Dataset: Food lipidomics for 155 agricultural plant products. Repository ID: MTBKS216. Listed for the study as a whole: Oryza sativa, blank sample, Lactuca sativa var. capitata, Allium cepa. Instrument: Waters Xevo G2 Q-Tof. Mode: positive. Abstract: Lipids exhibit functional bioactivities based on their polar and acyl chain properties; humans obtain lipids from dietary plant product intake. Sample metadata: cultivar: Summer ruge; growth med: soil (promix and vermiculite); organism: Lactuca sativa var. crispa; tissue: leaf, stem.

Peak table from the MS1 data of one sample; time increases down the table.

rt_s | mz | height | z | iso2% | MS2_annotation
226 | 613.481 | 3.0e5 | 1 | - | C39H64O5 [M+H]+
226 | 1567.090 | 1.9e5 | 1 | 52 |
226 | 775.534 | 3.1e4 | 1 | 13 |
226 | 335.257 | 3.0e4 | - | - |
226 | 1556.087 | 1.8e4 | - | - |
226 | 337.275 | 6.4e3 | - | - |
226 | 759.533 | 1.7e3 | - | - |
228 | 780.551 | 7.0e5 | 1 | - | C44H78NO8P [M+H]+
228 | 764.542 | 6.6e4 | 1 | - |
228 | 747.515 | 4.3e4 | 1 | 10 |
228 | 1465.031 | 2.6e4 | 1 | - |
228 | 742.538 | 1.8e4 | 1 | - |
228 | 1477.037 | 1.7e4 | 1 | - |
228 | 1527.064 | 1.4e4 | - | - |
228 | 833.587 | 1.1e4 | - | - |
228 | 1485.022 | 9.4e3 | - | - |
228 | 1518.059 | 7.8e3 | - | - |
228 | 1476.027 | 3.9e3 | - | - |
228 | 784.563 | 3.6e3 | 1 | - |
228 | 813.559 | 1.9e3 | 1 | - |
228 | 1424.992 | 1.9e3 | - | - |
230 | 738.506 | 1.1e5 | 1 | - | PE 36:5, C41H72NO8P [M+H]+
230 | 728.521 | 8.3e4 | 1 | - | PC 32:3, C40H74NO8P [M+H]+
230 | 702.505 | 4.8e4 | 1 | - |
230 | 730.535 | 3.6e4 | 1 | 7 |
230 | 1491.044 | 3.2e4 | 1 | - |
230 | 711.494 | 1.6e4 | 1 | - |
230 | 685.478 | 9.5e3 | 1 | - |
230 | 600.506 | 7.1e3 | - | - |
230 | 1459.015 | 3.2e3 | 1 | 43 |
230 | 1432.986 | 2.1e3 | - | - |
230 | 1475.037 | 1.8e3 | - | - |
230 | 1502.048 | 1.7e3 | - | - |
232 | 932.630 | 2.7e5 | 1 | - |
232 | 768.560 | 6.5e4 | 1 | - |
232 | 549.486 | 2.0e4 | 1 | - |
232 | 554.515 | 2.0e4 | - | - |
232 | 721.500 | 9.0e3 | 1 | - |
232 | 1439.016 | 5.0e3 | - | - |
232 | 1450.005 | 2.0e3 | - | - |
234 | 1467.041 | 1.5e4 | 1 | - |
234 | 1442.035 | 8.8e3 | - | - |
234 | 806.566 | 8.0e3 | - | - |
234 | 850.596 | 2.7e3 | - | - |
234 | 425.797 | 2.5e3 | 2 | - |
234 | 1417.028 | 2.3e3 | - | - |
234 | 678.506 | 2.3e3 | - | - |
234 | 334.266 | 1.6e3 | - | - |
236 | 756.552 | 1.2e6 | 1 | 12 | PC 34:3, C42H78NO8P [M+H]+
236 | 551.503 | 1.6e4 | - | - |
236 | 723.515 | 6.5e3 | 1 | - |
236 | 1515.102 | 5.0e3 | - | - |
236 | 1479.064 | 4.8e3 | - | - |
236 | 1536.111 | 4.1e3 | 1 | - |
236 | 1505.080 | 3.9e3 | - | - |
236 | 1503.071 | 3.4e3 | - | - |
236 | 814.613 | 2.7e3 | - | - |
236 | 1507.079 | 1.6e3 | 1 | - |
239 | 782.568 | 1.3e6 | 1 | 13 |
239 | 794.576 | 1.9e5 | 1 | 15 |
239 | 714.505 | 1.6e5 | 1 | - | PE 34:3, C39H72NO8P [M+H]+
239 | 1538.118 | 3.8e4 | - | - |
239 | 744.552 | 3.6e4 | 1 | 11 |
239 | 1564.133 | 2.9e4 | 1 | 48 |
239 | 1496.073 | 2.3e4 | 1 | 43 |
239 | 616.499 | 1.1e4 | - | - |
239 | 1533.099 | 3.6e3 | - | - |
239 | 1561.119 | 3.4e3 | - | - |
239 | 1403.010 | 3.0e3 | - | - |
239 | 1526.104 | 2.8e3 | - | - |
239 | 782.791 | 2.2e3 | - | - |
241 | 740.521 | 2.9e5 | 1 | - | PE 36:4, C41H74NO8P [M+H]+
241 | 704.521 | 1.2e5 | 1 | 11 | C38H75NO8P+
241 | 1469.061 | 5.2e4 | - | - |
241 | 575.502 | 4.4e4 | 1 | - |
241 | 687.496 | 2.7e4 | - | - |
241 | 1471.068 | 2.4e4 | 1 | - |
241 | 1522.089 | 2.1e4 | - | - |
241 | 1480.046 | 1.9e4 | 1 | 40 |
241 | 1427.013 | 1.8e4 | - | - |
241 | 1443.045 | 1.7e4 | 1 | 50 |
241 | 577.515 | 1.4e4 | 1 | - |
241 | 766.555 | 9.4e3 | 1 | - |
241 | 1455.032 | 8.0e3 | 1 | - |
241 | 1429.018 | 7.9e3 | - | - |
241 | 1483.071 | 2.7e3 | 1 | 63 |
241 | 689.504 | 2.6e3 | - | - |
241 | 1517.069 | 2.3e3 | - | - |
241 | 1431.036 | 2.3e3 | - | - |
241 | 1489.063 | 1.8e3 | - | - |
243 | 934.646 | 2.0e5 | 1 | 19 |
243 | 1495.079 | 5.6e3 | - | - |
243 | 840.623 | 3.1e3 | - | - |
243 | 594.520 | 2.5e3 | - | - |
243 | 1419.041 | 2.3e3 | - | - |
245 | 732.551 | 7.7e4 | 1 | 11 |
245 | 429.371 | 1.7e4 | - | - |
245 | 690.506 | 5.1e3 | - | - |
245 | 601.520 | 4.1e3 | 1 | - |
245 | 322.266 | 3.9e3 | - | - |
